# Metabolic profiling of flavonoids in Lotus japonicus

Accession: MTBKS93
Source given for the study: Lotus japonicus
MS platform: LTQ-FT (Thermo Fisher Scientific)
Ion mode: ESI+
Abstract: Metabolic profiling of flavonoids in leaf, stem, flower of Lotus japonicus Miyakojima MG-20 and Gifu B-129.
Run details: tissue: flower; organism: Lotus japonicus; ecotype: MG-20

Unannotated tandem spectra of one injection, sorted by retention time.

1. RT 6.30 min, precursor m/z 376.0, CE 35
strong (>30%): 308.0
medium (5-30%): 309.0

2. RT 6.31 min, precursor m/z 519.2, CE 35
strong (>30%): 177.0
weak (<5%): 500.8

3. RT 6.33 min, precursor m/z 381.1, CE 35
strong (>30%): 290.2 311.9
medium (5-30%): 313.0 314.0

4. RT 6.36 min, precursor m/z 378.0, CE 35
strong (>30%): 309.9
medium (5-30%): 308.1 309.0 310.9

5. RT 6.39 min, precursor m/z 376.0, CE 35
strong (>30%): 308.0
medium (5-30%): 309.0
weak (<5%): 199.0

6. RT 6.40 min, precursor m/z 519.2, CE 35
strong (>30%): 177.0

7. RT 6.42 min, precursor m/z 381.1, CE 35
strong (>30%): 311.9
medium (5-30%): 290.1 313.0 314.0

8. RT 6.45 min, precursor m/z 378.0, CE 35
strong (>30%): 309.9
medium (5-30%): 216.1 308.0 309.2 310.9
weak (<5%): 288.1

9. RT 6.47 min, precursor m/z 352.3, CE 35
strong (>30%): 249.1
medium (5-30%): 146.0
weak (<5%): 208.0

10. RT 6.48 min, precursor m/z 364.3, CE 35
strong (>30%): 116.1
medium (5-30%): 203.1 249.1 347.1
weak (<5%): 275.0

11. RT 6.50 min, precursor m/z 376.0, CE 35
strong (>30%): 308.0
medium (5-30%): 309.0

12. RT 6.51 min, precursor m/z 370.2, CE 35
strong (>30%): 116.0
weak (<5%): 117.0

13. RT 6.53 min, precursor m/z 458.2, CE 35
strong (>30%): 277.8 295.6 325.2 348.7 362.6 404.0 440.0
medium (5-30%): 209.4 367.9 416.0

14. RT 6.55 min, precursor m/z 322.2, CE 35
strong (>30%): 116.1
medium (5-30%): 160.1
weak (<5%): 276.2

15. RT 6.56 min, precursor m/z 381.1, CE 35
strong (>30%): 311.9
medium (5-30%): 201.0 219.0 313.0 314.1

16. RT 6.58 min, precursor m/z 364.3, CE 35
strong (>30%): 116.1
medium (5-30%): 185.0 203.1 249.0

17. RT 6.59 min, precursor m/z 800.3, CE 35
strong (>30%): 457.8
medium (5-30%): 324.9 620.1 685.0

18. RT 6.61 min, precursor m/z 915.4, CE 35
strong (>30%): 457.8 539.2 541.0 799.9 897.5 899.3
medium (5-30%): 630.2 816.0 883.4

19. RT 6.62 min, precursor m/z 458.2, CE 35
strong (>30%): 288.7 296.1
medium (5-30%): 133.3

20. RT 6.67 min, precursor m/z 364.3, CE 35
strong (>30%): 116.1 203.2
medium (5-30%): 185.0 249.0

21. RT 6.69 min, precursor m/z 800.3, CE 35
strong (>30%): 325.0 628.0 637.0
medium (5-30%): 260.2 288.9 342.9 450.8 457.0 486.7 504.6

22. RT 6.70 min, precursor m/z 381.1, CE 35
strong (>30%): 311.9
medium (5-30%): 312.9 314.0
weak (<5%): 219.1

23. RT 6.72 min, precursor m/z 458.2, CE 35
strong (>30%): 278.1 296.0 355.0
medium (5-30%): 133.4 176.1 205.0 288.7 324.5

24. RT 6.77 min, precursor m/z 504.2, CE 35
strong (>30%): 162.1
weak (<5%): 144.0 161.1

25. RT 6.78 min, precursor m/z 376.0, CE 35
strong (>30%): 307.9
medium (5-30%): 308.9

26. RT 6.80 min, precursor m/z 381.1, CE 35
strong (>30%): 311.9
medium (5-30%): 313.0 314.0

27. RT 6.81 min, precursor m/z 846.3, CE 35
strong (>30%): 502.8
medium (5-30%): 323.1 341.0 504.0 505.0 715.7 772.3 773.0 822.7 828.2

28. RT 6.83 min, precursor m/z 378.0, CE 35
strong (>30%): 310.0
medium (5-30%): 309.2 311.0
weak (<5%): 308.0

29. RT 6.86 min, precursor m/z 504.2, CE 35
strong (>30%): 162.1
weak (<5%): 144.0

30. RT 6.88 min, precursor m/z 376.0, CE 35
strong (>30%): 308.0
medium (5-30%): 309.0
